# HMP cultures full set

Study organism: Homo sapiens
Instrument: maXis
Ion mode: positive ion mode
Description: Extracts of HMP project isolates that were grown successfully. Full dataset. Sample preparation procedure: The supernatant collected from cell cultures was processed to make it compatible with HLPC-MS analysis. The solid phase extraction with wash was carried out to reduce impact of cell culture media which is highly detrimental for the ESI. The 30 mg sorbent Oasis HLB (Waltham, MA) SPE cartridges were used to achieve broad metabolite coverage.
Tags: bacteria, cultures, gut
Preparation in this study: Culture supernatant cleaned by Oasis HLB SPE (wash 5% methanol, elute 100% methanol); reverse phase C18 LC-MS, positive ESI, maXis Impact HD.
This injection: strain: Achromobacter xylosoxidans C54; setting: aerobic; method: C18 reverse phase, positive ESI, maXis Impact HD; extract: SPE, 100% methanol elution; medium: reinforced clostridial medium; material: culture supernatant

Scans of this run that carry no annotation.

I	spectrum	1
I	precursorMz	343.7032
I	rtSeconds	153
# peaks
112.0867[155]  120.0806[93]  127.0855[86]
142.0972[349]  155.0802[57]  156.0953[199]
157.1067[56]  169.1079[167]  183.1499[54]
185.1644[34]  186.1344[151]  197.1047[91]
214.1296[360]  215.1333[32]  217.1346[60]
229.1549[999]  230.1572[129]  311.1834[103]
//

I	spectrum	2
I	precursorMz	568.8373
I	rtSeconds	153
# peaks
84.0800[39]  86.0960[61]  115.0861[47]
129.1023[83]  133.0600[38]  136.0764[23]
183.1496[27]  197.1279[28]  198.1244[80]
213.0876[90]  226.1181[229]  227.1236[21]
230.1135[999]  231.1160[97]  329.1815[32]
339.2033[81]  468.2475[60]  469.2492[23]
//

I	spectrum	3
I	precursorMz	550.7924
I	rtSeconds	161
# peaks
116.0706[41]  120.0807[64]  127.0863[54]
133.0602[41]  136.0752[264]  155.0815[165]
183.1487[82]  213.0863[87]  217.1339[116]
230.1136[999]  231.1162[120]  235.1440[173]
245.1277[82]  263.1394[90]  337.2235[128]
360.1918[40]  365.2181[175]  399.2010[39]
//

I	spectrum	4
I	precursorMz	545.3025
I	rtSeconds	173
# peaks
86.0952[601]  116.0684[433]  120.0794[516]
127.0863[201]  136.0747[346]  141.1000[209]
155.0816[224]  173.1280[700]  183.1501[164]
201.1229[624]  211.1082[195]  217.1310[174]
229.1555[999]  233.1299[211]  235.1428[207]
300.1955[197]  302.1468[162]  383.2256[423]
//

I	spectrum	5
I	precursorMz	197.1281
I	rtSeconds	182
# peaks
98.0576[150]  121.0289[124]  124.1117[79]
125.1135[90]  141.1449[222]  142.9945[75]
154.0811[176]  155.0582[124]  169.1457[113]
180.1055[105]  197.1308[999]
//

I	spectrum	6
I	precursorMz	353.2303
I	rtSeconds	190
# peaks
85.0651[81]  97.0799[74]  109.0387[84]
109.0581[71]  113.1008[91]  115.0870[155]
137.0699[68]  188.0798[66]  193.0835[74]
210.0710[104]  239.2133[86]  245.0151[79]
284.1140[89]  310.1112[66]  312.1854[94]
315.7169[89]  351.1587[66]  353.2271[999]
//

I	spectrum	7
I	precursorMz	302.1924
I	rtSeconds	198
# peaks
97.0622[88]  98.9758[65]  142.9593[66]
144.0481[92]  153.0225[141]  153.1293[188]
159.0694[63]  167.0413[195]  168.0726[70]
171.0225[104]  175.0809[59]  191.0443[59]
209.0844[454]  227.0953[999]  245.1073[410]
246.1258[78]  284.2513[65]  286.1433[84]
//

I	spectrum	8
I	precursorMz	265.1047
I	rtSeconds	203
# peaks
116.9831[57]  136.0630[102]  151.1152[70]
161.1017[123]  169.0950[86]  191.1077[106]
193.0761[106]  211.1464[106]  213.0479[78]
215.1229[225]  215.1827[86]  224.0425[90]
224.0598[131]  232.1235[143]  236.1786[119]
242.1416[115]  263.0615[82]  265.1062[999]
//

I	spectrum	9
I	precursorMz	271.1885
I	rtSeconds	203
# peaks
88.0744[620]  106.0816[500]  131.0014[500]
170.0985[396]  175.0495[276]  183.0884[310]
195.1376[792]  199.0458[276]  211.0966[310]
235.2093[344]  244.1235[396]  248.1308[431]
256.2657[999]
//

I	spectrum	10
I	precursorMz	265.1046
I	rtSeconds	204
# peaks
119.0133[44]  145.1003[60]  146.0672[77]
187.1555[46]  189.0171[42]  190.9757[35]
194.0720[63]  205.1135[58]  206.1152[181]
210.1409[53]  214.1017[44]  215.1185[114]
219.1743[39]  224.1258[186]  233.1392[123]
240.2063[58]  242.1350[42]  265.1055[999]
//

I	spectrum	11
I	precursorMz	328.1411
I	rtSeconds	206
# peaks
125.0961[125]  176.8089[122]  194.0847[132]
208.1041[250]  209.0972[240]  217.1041[169]
238.1078[630]  248.1348[139]  268.1232[234]
280.1193[274]  287.1268[142]  289.1292[169]
290.1320[166]  296.1324[159]  298.1318[999]
299.1344[200]  310.1342[630]  313.1922[125]
//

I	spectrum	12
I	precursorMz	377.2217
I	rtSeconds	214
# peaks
86.0950[126]  104.0540[99]  112.0922[99]
120.0808[75]  148.8992[81]  163.0589[81]
177.0152[69]  185.0111[87]  209.1284[72]
210.1046[87]  218.1211[69]  220.0692[72]
237.0329[105]  261.0102[72]  295.1759[87]
331.2327[78]  340.9504[84]  377.2246[999]
//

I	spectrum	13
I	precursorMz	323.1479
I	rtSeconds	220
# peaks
84.9597[120]  119.0896[92]  125.0566[106]
131.0850[110]  137.9931[110]  138.0519[120]
216.0780[110]  221.1490[101]  223.1031[101]
237.1422[110]  257.2310[101]  275.1152[101]
281.1269[106]  299.0902[83]  303.2349[87]
311.0744[124]  321.1644[97]  323.1517[999]
//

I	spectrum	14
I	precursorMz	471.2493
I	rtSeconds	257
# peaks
118.9189[416]  121.1015[90]  136.9316[197]
154.9353[120]  161.9632[191]  174.9465[111]
192.9568[314]  210.9685[215]  215.9751[93]
290.9386[174]  311.1929[141]  311.2538[266]
413.2048[299]  429.1752[380]  431.2177[999]
432.2262[290]  447.1849[526]  448.1872[126]
//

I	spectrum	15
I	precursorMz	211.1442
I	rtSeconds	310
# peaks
84.9623[50]  86.0954[240]  138.1305[89]
156.1577[41]  164.0282[69]  168.1013[104]
183.1360[32]  211.1462[999]
//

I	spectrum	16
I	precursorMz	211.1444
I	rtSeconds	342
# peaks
90.9061[30]  96.0818[37]  98.0617[117]
138.1252[39]  140.1352[35]  153.0581[32]
155.1514[80]  167.1507[39]  183.1511[154]
184.1576[34]  188.0224[34]  211.1471[999]
//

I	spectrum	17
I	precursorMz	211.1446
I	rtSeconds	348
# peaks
86.0969[135]  87.0961[64]  98.0608[73]
128.0875[47]  140.1457[62]  154.0470[75]
154.0727[113]  168.1609[66]  171.0081[62]
195.1400[71]  211.1470[999]
//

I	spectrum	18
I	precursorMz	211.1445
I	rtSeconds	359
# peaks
86.0945[409]  98.0612[289]  111.0877[98]
114.0832[63]  123.0410[63]  153.0543[39]
155.0570[60]  160.0645[63]  209.1311[95]
211.1409[999]
//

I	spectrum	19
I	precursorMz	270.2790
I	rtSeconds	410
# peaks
120.0753[50]  175.1090[39]  188.0747[50]
195.1146[85]  225.1446[72]  248.0537[55]
270.2826[999]
//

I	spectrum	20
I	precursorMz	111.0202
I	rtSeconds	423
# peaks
78.9991[594]  79.0169[93]  79.9940[101]
83.9960[136]  88.0029[999]  89.0008[61]
91.9877[85]  92.0013[91]  93.0014[67]
97.0092[759]  98.0004[312]  100.0110[67]
101.0085[83]  105.9916[133]  106.0139[96]
//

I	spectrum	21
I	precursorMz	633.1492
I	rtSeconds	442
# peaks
135.0829[89]  149.0500[80]  184.8845[87]
207.0301[98]  225.0387[70]  225.0600[66]
237.0074[66]  265.0243[59]  266.9955[68]
287.0325[77]  299.0614[82]  319.1684[68]
326.8592[63]  353.1786[73]  356.0732[59]
404.7250[56]  431.0814[61]  633.1525[999]
//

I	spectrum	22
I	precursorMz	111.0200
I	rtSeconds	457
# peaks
78.9995[402]  79.9974[52]  83.9956[417]
87.9512[50]  88.0045[999]  88.0713[46]
89.0018[98]  93.0042[96]  93.0457[28]
93.9986[48]  97.0087[293]  98.0027[358]
99.0191[96]  109.0210[67]  111.0198[122]
//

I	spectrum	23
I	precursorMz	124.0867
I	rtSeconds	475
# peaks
107.0613[28]  124.0862[999]
//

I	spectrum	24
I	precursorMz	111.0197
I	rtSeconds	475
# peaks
78.9983[254]  79.9973[245]  83.9969[242]
84.0561[94]  84.9965[61]  88.0044[999]
89.0030[67]  93.0019[157]  94.0968[33]
97.0087[687]  98.0046[257]  98.9969[118]
100.0036[73]  102.9543[36]  109.0206[218]
//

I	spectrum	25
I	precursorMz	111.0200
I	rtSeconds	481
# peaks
78.9984[341]  83.9977[122]  88.0040[999]
92.0024[133]  97.0080[823]  97.9855[108]
98.0021[428]  98.9967[90]  101.0131[129]
//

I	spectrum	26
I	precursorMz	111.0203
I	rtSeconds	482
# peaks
78.9992[438]  83.9966[256]  88.0040[999]
89.0025[69]  92.9996[44]  94.0131[62]
96.9947[76]  97.0101[291]  97.1147[44]
98.0079[67]  100.0126[58]  101.0119[67]
107.0160[78]  111.0204[60]
//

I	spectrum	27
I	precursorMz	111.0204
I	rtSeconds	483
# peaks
78.9972[962]  79.9982[158]  88.0026[999]
89.0028[244]  93.9982[189]  97.0097[883]
98.0018[664]  100.0120[201]  101.0084[116]
106.0128[274]  111.0184[158]
//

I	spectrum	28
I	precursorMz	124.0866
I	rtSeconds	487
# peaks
83.0623[29]  124.0871[999]
//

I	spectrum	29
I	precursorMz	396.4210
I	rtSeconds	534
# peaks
105.0334[31]  111.1148[36]  116.9725[37]
125.9595[43]  144.1396[211]  175.1097[32]
185.1578[43]  207.0994[51]  223.1764[43]
244.1650[44]  280.0912[29]  281.1625[34]
284.2891[39]  284.3226[36]  367.3602[48]
378.1177[41]  394.4032[36]  396.4202[999]
//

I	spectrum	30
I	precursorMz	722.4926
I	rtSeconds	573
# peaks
251.0488[39]  327.0786[145]  328.0836[33]
383.1428[160]  439.2023[258]  440.2029[64]
495.2668[464]  496.2704[122]  551.3281[107]
552.3275[43]  607.3903[171]  608.3932[69]
663.4559[380]  664.4559[197]  665.4639[58]
685.4356[999]  686.4385[311]  687.4473[36]
//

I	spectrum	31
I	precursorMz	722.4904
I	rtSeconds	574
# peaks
251.0500[58]  327.0742[154]  328.0768[76]
383.1443[63]  439.2057[258]  440.2050[86]
495.2702[340]  496.2717[80]  497.2734[77]
551.3298[110]  607.3945[179]  608.4010[115]
663.4547[484]  664.4571[140]  665.4496[60]
685.3216[36]  685.4364[999]  686.4456[186]
//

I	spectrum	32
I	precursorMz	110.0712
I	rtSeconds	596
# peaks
87.0060[101]  93.0026[145]  93.0435[118]
110.0688[999]
//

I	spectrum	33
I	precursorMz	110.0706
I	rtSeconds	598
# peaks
93.0349[49]  110.0724[999]
//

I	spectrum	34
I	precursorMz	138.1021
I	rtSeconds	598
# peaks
81.0386[56]  93.0572[59]  95.0606[36]
96.0551[67]  97.0748[56]  109.0724[51]
122.0606[46]  122.0810[61]  123.0813[69]
138.1043[999]
//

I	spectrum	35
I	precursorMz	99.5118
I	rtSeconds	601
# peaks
77.9978[143]  78.9983[565]  79.9967[114]
83.0089[68]  83.1153[54]  84.0005[68]
87.0041[354]  88.0036[528]  89.0005[157]
89.9629[57]  90.9535[106]  90.9894[66]
91.0054[94]  92.9446[63]  96.0103[54]
97.0090[999]  97.0428[63]  98.0082[328]
//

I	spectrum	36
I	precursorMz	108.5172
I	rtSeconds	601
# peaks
77.0003[138]  77.9995[525]  78.9984[56]
82.9973[187]  86.0086[82]  87.0043[999]
88.0038[78]  89.0035[21]  90.9912[25]
95.9874[35]  96.0076[138]  97.0067[52]
97.9944[23]  99.9480[67]  105.0125[23]
//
